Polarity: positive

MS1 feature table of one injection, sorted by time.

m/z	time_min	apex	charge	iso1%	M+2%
537.523	15.58	3.4e1	-	-	-
523.495	15.58	2.9e1	-	-	-
555.570	15.58	2.8e1	-	-	-
649.657	15.58	2.7e1	-	-	-
547.500	15.58	2.4e1	-	-	-
710.656	15.58	1.6e1	-	-	-
653.661	15.58	1.5e1	-	-	-
550.531	15.58	6.9e1	-	-	-
548.511	15.58	6.3e1	-	-	-
618.588	15.58	5.2e1	-	-	-
610.617	15.58	4.7e1	-	-	-
466.428	15.58	2.3e1	-	-	-
103.959	15.58	2.2e1	-	-	-
715.184	15.58	1.7e1	-	-	-
467.286	15.59	3.6e1	-	-	-
652.668	15.59	3.2e1	-	-	-
659.604	15.59	2.7e1	-	-	-
499.497	15.59	1.8e1	-	-	-
580.215	15.59	1.7e1	-	-	-
592.580	15.60	6.9e1	-	-	-
616.583	15.60	4.5e1	-	-	-
551.528	15.60	4.0e1	-	-	-
628.564	15.60	3.4e1	-	-	-
485.291	15.60	2.7e1	-	-	-
547.506	15.60	2.5e1	-	-	-
671.630	15.60	2.4e1	-	-	-
470.474	15.60	2.4e1	-	-	-
514.535	15.60	2.0e1	-	-	-
634.623	15.61	6.2e1	1	50	-
562.528	15.61	6.0e1	-	-	-
574.539	15.61	5.4e1	-	-	-
534.497	15.61	4.7e1	-	-	-
494.472	15.61	4.1e1	-	-	-
539.540	15.61	3.1e1	-	-	-
665.670	15.61	2.2e1	-	-	-
716.705	15.61	1.7e1	-	-	-
596.604	15.62	5.5e1	-	-	-
582.588	15.62	4.8e1	-	-	-
429.401	15.62	3.7e1	-	-	-
575.536	15.62	3.5e1	-	-	-
541.216	15.62	3.5e1	-	-	-
506.474	15.62	2.8e1	-	-	-
704.686	15.62	2.8e1	-	-	-
535.496	15.62	2.7e1	-	-	-
677.671	15.62	1.8e1	-	-	-
718.709	15.62	1.8e1	-	-	-
530.456	15.62	1.5e1	-	-	-
580.576	15.63	6.9e1	-	-	-
686.650	15.63	3.6e1	-	-	-
561.522	15.63	2.9e1	-	-	-
649.634	15.63	2.7e1	-	-	-
653.670	15.63	2.0e1	-	-	-
601.543	15.63	1.9e1	-	-	-
452.401	15.63	1.4e1	-	-	-
630.602	15.64	4.7e1	-	-	-
614.549	15.64	3.9e1	-	-	-
512.522	15.64	3.8e1	-	-	-
533.492	15.64	2.5e1	-	-	-
692.703	15.64	2.3e1	-	-	-
629.575	15.64	2.1e1	-	-	-
634.613	15.64	6.9e1	-	-	-
182.960	15.64	4.1e1	-	-	-
591.568	15.64	4.1e1	-	-	-
625.618	15.64	2.9e1	-	-	-
654.574	15.64	1.8e1	-	-	-
565.546	15.65	3.8e1	-	-	-
589.548	15.65	3.6e1	-	-	-
572.521	15.65	3.3e1	-	-	-
314.278	15.65	3.0e1	-	-	-
244.889	15.65	1.7e1	-	-	-
493.448	15.65	1.4e1	-	-	-
648.642	15.66	5.4e1	-	-	-
145.955	15.66	4.5e1	-	-	-
663.648	15.66	3.5e1	-	-	-
642.587	15.66	3.0e1	-	-	-
492.447	15.66	2.1e1	-	-	-
717.706	15.66	1.4e1	-	-	-
582.595	15.67	5.7e1	-	-	-
635.609	15.67	4.4e1	-	-	-
284.909	15.67	3.6e1	-	-	-
527.533	15.67	2.3e1	-	-	-
697.607	15.67	1.4e1	-	-	-
622.628	15.68	6.5e1	-	-	-
618.586	15.68	6.1e1	-	-	-
588.549	15.68	4.8e1	-	-	-
449.262	15.68	2.0e1	-	-	-
714.683	15.68	1.9e1	-	-	-
571.495	15.68	1.8e1	-	-	-
100.960	15.68	1.5e1	-	-	-
117.959	15.68	1.4e1	-	-	-
620.613	15.69	6.8e1	-	-	-
638.650	15.69	4.8e1	1	56	-
142.987	15.69	3.2e1	-	-	-
702.674	15.69	2.8e1	-	-	-
480.450	15.69	2.7e1	-	-	-
683.644	15.69	2.1e1	-	-	-
629.591	15.69	1.9e1	-	-	-
516.464	15.69	1.7e1	-	-	-
475.255	15.69	1.5e1	-	-	-
243.882	15.69	6.8e1	-	-	-
576.550	15.69	5.8e1	-	-	-
574.529	15.69	5.2e1	-	-	-
652.657	15.69	4.1e1	-	-	-
674.661	15.69	3.7e1	-	-	-
541.208	15.69	3.0e1	-	-	-
670.624	15.69	2.9e1	-	-	-
601.558	15.69	2.2e1	-	-	-
380.334	15.69	1.5e1	-	-	-
650.648	15.70	5.9e1	-	-	-
632.604	15.70	5.4e1	1	56	-
496.482	15.70	4.8e1	-	-	-
616.584	15.70	4.7e1	-	-	-
182.963	15.70	4.6e1	-	-	-
567.561	15.70	4.5e1	-	-	-
508.279	15.70	3.4e1	-	-	-
690.680	15.70	3.1e1	-	-	-
532.475	15.70	3.0e1	-	-	-
647.632	15.70	3.0e1	-	-	-
453.783	15.70	2.5e1	-	-	-
587.531	15.70	2.5e1	-	-	-
732.728	15.70	1.3e1	-	-	-
580.573	15.71	7.3e1	-	-	-
554.558	15.71	7.0e1	-	-	-
650.659	15.71	5.6e1	-	-	-
674.638	15.71	4.7e1	-	-	-
520.486	15.71	3.5e1	-	-	-
590.562	15.72	6.7e1	-	-	-
610.621	15.72	5.6e1	-	-	-
636.638	15.72	5.5e1	-	-	-
632.613	15.72	4.4e1	-	-	-
512.513	15.72	4.2e1	-	-	-
567.572	15.72	4.1e1	-	-	-
686.640	15.72	2.9e1	-	-	-
484.397	15.72	2.7e1	-	-	-
165.986	15.72	1.9e1	-	-	-
514.527	15.72	1.8e1	-	-	-
562.529	15.73	7.0e1	-	-	-
608.602	15.73	6.4e1	-	-	-
591.548	15.73	6.0e1	-	-	-
596.610	15.73	4.8e1	-	-	-
605.574	15.73	4.0e1	-	-	-
631.592	15.73	3.7e1	-	-	-
101.006	15.73	2.0e1	-	-	-
576.543	15.74	7.0e1	-	-	-
548.521	15.74	5.6e1	-	-	-
536.520	15.74	5.5e1	-	-	-
609.598	15.74	4.2e1	-	-	-
603.558	15.74	4.0e1	-	-	-
182.187	15.74	2.8e1	-	-	-
569.579	15.74	2.4e1	-	-	-
613.527	15.74	2.0e1	-	-	-
524.516	15.75	6.5e1	-	-	-
678.687	15.75	3.3e1	-	-	-
645.594	15.75	2.7e1	-	-	-
604.580	15.75	6.7e1	-	-	-
588.539	15.75	5.2e1	-	-	-
660.641	15.75	5.1e1	-	-	-
602.566	15.75	4.5e1	-	-	-
496.473	15.75	4.2e1	-	-	-
223.989	15.75	3.9e1	-	-	-
494.458	15.75	3.3e1	-	-	-
509.480	15.75	2.8e1	-	-	-
634.628	15.76	6.6e1	-	-	-
528.548	15.76	2.8e1	-	-	-
841.518	15.76	2.5e1	-	-	-
687.637	15.76	2.4e1	-	-	-
102.127	15.76	1.9e1	-	-	-
953.564	15.76	1.4e1	-	-	-
110.017	15.76	1.3e1	-	-	-
644.604	15.77	5.4e1	-	-	-
548.514	15.77	5.2e1	-	-	-
508.481	15.77	4.5e1	-	-	-
563.530	15.77	4.1e1	-	-	-
680.690	15.77	3.1e1	-	-	-
165.991	15.77	2.4e1	-	-	-
691.676	15.77	2.1e1	-	-	-
493.448	15.77	1.5e1	-	-	-
678.665	15.78	4.4e1	-	-	-
546.503	15.78	3.7e1	-	-	-
623.612	15.78	3.6e1	-	-	-
549.520	15.78	3.3e1	-	-	-
555.569	15.78	3.3e1	-	-	-
690.683	15.78	3.2e1	-	-	-
684.641	15.78	2.2e1	-	-	-
497.486	15.78	2.0e1	-	-	-
622.618	15.79	7.1e1	1	56	-
632.609	15.79	5.9e1	-	-	-
413.260	15.79	3.7e1	-	-	-
677.660	15.79	3.1e1	-	-	-
555.557	15.79	3.0e1	-	-	-
145.955	15.79	2.9e1	-	-	-
544.473	15.79	2.8e1	-	-	-
673.643	15.79	2.5e1	-	-	-
730.703	15.79	1.5e1	-	-	-
620.602	15.80	6.0e1	-	-	-
701.646	15.80	1.8e1	-	-	-
101.011	15.80	1.7e1	-	-	-
634.616	15.80	6.9e1	-	-	-
662.650	15.80	5.8e1	-	-	-
593.582	15.80	5.7e1	-	-	-
574.523	15.80	5.5e1	1	55	-
617.569	15.80	5.0e1	-	-	-
549.510	15.80	4.0e1	-	-	-
519.471	15.80	2.0e1	-	-	-
699.645	15.80	2.0e1	-	-	-
839.503	15.80	1.4e1	-	-	-
510.499	15.81	5.2e1	-	-	-
553.548	15.81	4.1e1	-	-	-
539.529	15.81	4.1e1	-	-	-
521.481	15.81	2.8e1	-	-	-
558.487	15.81	2.8e1	-	-	-
547.495	15.81	2.6e1	-	-	-
527.531	15.81	2.4e1	-	-	-
755.651	15.81	1.5e1	-	-	-
529.240	15.81	1.5e1	-	-	-
632.603	15.82	6.2e1	-	-	-
548.520	15.82	5.6e1	-	-	-
522.499	15.82	5.2e1	-	-	-
407.337	15.82	3.6e1	-	-	-
223.988	15.82	3.3e1	-	-	-
541.552	15.82	2.3e1	-	-	-
492.447	15.82	2.3e1	-	-	-
486.266	15.82	2.3e1	-	-	-
599.514	15.82	2.2e1	-	-	-
928.241	15.82	1.6e1	-	-	-
327.249	15.82	1.3e1	-	-	-
114.014	15.82	1.3e1	-	-	-
636.633	15.83	7.0e1	-	-	-
596.592	15.83	6.1e1	-	-	-
648.630	15.83	5.9e1	1	52	-
243.887	15.83	5.5e1	-	-	-
674.657	15.83	5.1e1	-	-	-
651.646	15.83	4.8e1	-	-	-
625.641	15.83	3.7e1	-	-	-
704.693	15.83	3.3e1	-	-	-
144.982	15.84	6.5e1	-	-	-
596.599	15.84	6.1e1	-	-	-
610.614	15.84	5.9e1	-	-	-
146.982	15.84	4.2e1	-	-	-
609.615	15.84	4.1e1	-	-	-
642.584	15.84	3.8e1	-	-	-
601.548	15.84	3.4e1	-	-	-
284.911	15.84	2.9e1	-	-	-
518.460	15.84	2.4e1	-	-	-
142.989	15.84	2.2e1	-	-	-
718.692	15.84	2.0e1	-	-	-
528.418	15.84	1.9e1	-	-	-
337.286	15.84	1.5e1	-	-	-
554.561	15.85	6.9e1	-	-	-
556.567	15.85	3.1e1	-	-	-
569.579	15.85	2.9e1	-	-	-
587.520	15.85	2.8e1	-	-	-
626.569	15.85	2.7e1	-	-	-
586.518	15.85	2.6e1	-	-	-
528.532	15.85	2.5e1	-	-	-
105.956	15.85	1.3e1	-	-	-
536.515	15.85	6.4e1	-	-	-
624.630	15.85	5.7e1	-	-	-
621.601	15.85	5.0e1	-	-	-
511.505	15.85	2.8e1	-	-	-
646.615	15.86	5.8e1	-	-	-
560.518	15.86	5.6e1	-	-	-
595.606	15.86	4.7e1	-	-	-
619.593	15.86	4.2e1	-	-	-
686.647	15.86	3.2e1	-	-	-
467.285	15.86	2.0e1	-	-	-
490.437	15.86	1.5e1	-	-	-
548.513	15.87	6.5e1	-	-	-
574.531	15.87	5.4e1	-	-	-
607.590	15.87	5.3e1	-	-	-
605.572	15.87	5.0e1	-	-	-
656.607	15.87	3.5e1	-	-	-
484.484	15.87	2.5e1	-	-	-
679.677	15.87	2.5e1	-	-	-
103.956	15.87	2.2e1	-	-	-
544.491	15.87	2.1e1	-	-	-
243.882	15.88	5.0e1	-	-	-
666.679	15.88	4.1e1	-	-	-
506.469	15.88	3.1e1	-	-	-
533.472	15.88	2.6e1	-	-	-
720.737	15.88	2.2e1	-	-	-
705.684	15.88	1.8e1	-	-	-
519.459	15.88	1.7e1	-	-	-
593.580	15.89	5.4e1	-	-	-
591.560	15.89	5.4e1	-	-	-
579.563	15.89	4.8e1	-	-	-
633.606	15.89	4.3e1	-	-	-
609.597	15.89	3.7e1	-	-	-
513.515	15.89	1.6e1	-	-	-
589.547	15.90	4.2e1	-	-	-
112.518	15.90	3.9e1	-	-	-
537.507	15.90	3.3e1	-	-	-
523.496	15.90	3.2e1	-	-	-
507.467	15.90	1.9e1	-	-	-
658.625	15.91	4.6e1	-	-	-
182.965	15.91	4.6e1	-	-	-
520.479	15.91	4.5e1	-	-	-
690.674	15.91	4.2e1	-	-	-
689.661	15.91	2.8e1	-	-	-
357.262	15.91	2.2e1	-	-	-
136.019	15.91	2.1e1	-	-	-
484.387	15.91	1.7e1	-	-	-
571.594	15.91	1.4e1	-	-	-
540.549	15.91	5.5e1	1	56	-
589.536	15.91	4.3e1	-	-	-
586.530	15.91	3.9e1	-	-	-
611.624	15.91	2.9e1	-	-	-
508.259	15.91	2.3e1	-	-	-
640.673	15.91	1.9e1	-	-	-
243.887	15.92	5.0e1	-	-	-
339.342	15.92	3.0e1	-	-	-
675.645	15.92	2.7e1	-	-	-
518.469	15.92	2.7e1	-	-	-
657.598	15.92	2.3e1	-	-	-
699.673	15.92	2.1e1	-	-	-
712.676	15.92	2.0e1	-	-	-
401.282	15.92	2.0e1	-	-	-
557.591	15.92	1.3e1	-	-	-
550.525	15.93	7.0e1	-	-	-
636.630	15.93	6.3e1	-	-	-
551.529	15.93	4.7e1	-	-	-
595.594	15.93	4.6e1	-	-	-
652.657	15.93	4.6e1	-	-	-
558.475	15.93	2.3e1	-	-	-
671.619	15.93	2.2e1	-	-	-
682.628	15.93	2.0e1	-	-	-
572.523	15.94	3.6e1	-	-	-
493.459	15.94	1.4e1	-	-	-
660.639	15.95	6.1e1	-	-	-
644.596	15.95	5.9e1	-	-	-
664.665	15.95	5.4e1	-	-	-
111.519	15.95	5.4e1	-	-	-
688.670	15.95	4.1e1	-	-	-
380.337	15.95	1.7e1	-	-	-
616.577	15.96	7.1e1	-	-	-
610.625	15.96	5.7e1	-	-	-
676.668	15.96	5.2e1	-	-	-
534.493	15.96	4.9e1	-	-	-
623.622	15.96	4.7e1	-	-	-
525.519	15.96	3.4e1	-	-	-
619.590	15.96	3.2e1	-	-	-
103.958	15.96	2.4e1	-	-	-
509.496	15.96	2.2e1	-	-	-
408.360	15.96	1.4e1	-	-	-
170.096	15.96	1.3e1	-	-	-
624.624	15.96	6.1e1	-	-	-
581.576	15.96	5.0e1	-	-	-
690.686	15.96	4.4e1	-	-	-
649.626	15.96	4.1e1	-	-	-
575.535	15.96	3.3e1	-	-	-
145.954	15.96	2.3e1	-	-	-
521.494	15.96	2.2e1	-	-	-
470.466	15.96	2.0e1	-	-	-
140.995	15.97	4.8e1	-	-	-
601.532	15.97	3.7e1	-	-	-
598.617	15.97	2.7e1	-	-	-
629.562	15.97	2.5e1	-	-	-
424.360	15.97	2.0e1	-	-	-
529.257	15.97	1.4e1	-	-	-
674.650	15.98	5.1e1	-	-	-
510.492	15.98	4.9e1	-	-	-
522.497	15.98	4.9e1	-	-	-
565.541	15.99	5.4e1	-	-	-
593.582	15.99	5.3e1	-	-	-
579.570	15.99	4.8e1	-	-	-
676.656	15.99	4.7e1	-	-	-
678.692	15.99	3.3e1	-	-	-
498.506	15.99	3.1e1	-	-	-
516.455	15.99	1.5e1	-	-	-
507.263	16.00	4.5e1	-	-	-
696.630	16.00	3.3e1	-	-	-
665.661	16.00	2.9e1	-	-	-
728.681	16.00	2.3e1	-	-	-
391.287	16.00	2.2e1	-	-	-
567.561	16.01	5.4e1	-	-	-
512.513	16.01	4.3e1	-	-	-
635.614	16.01	4.3e1	-	-	-
663.647	16.01	4.0e1	-	-	-
570.589	16.01	3.4e1	-	-	-
706.702	16.01	3.2e1	-	-	-
685.629	16.01	2.3e1	-	-	-
539.529	16.02	3.1e1	-	-	-
726.687	16.02	2.3e1	-	-	-
401.291	16.02	2.3e1	-	-	-
655.587	16.02	2.0e1	-	-	-
349.273	16.02	2.9e1	-	-	-
555.569	16.02	2.7e1	-	-	-
937.580	16.02	2.3e1	-	-	-
521.481	16.02	1.8e1	-	-	-
332.291	16.03	5.7e1	-	-	-
596.606	16.03	5.7e1	-	-	-
143.962	16.03	5.5e1	-	-	-
628.583	16.03	5.2e1	-	-	-
623.631	16.03	3.4e1	-	-	-
643.587	16.03	2.7e1	-	-	-
698.637	16.03	2.6e1	-	-	-
595.585	16.04	5.3e1	-	-	-
602.565	16.04	5.0e1	-	-	-
642.596	16.04	4.1e1	-	-	-
145.957	16.04	2.7e1	-	-	-
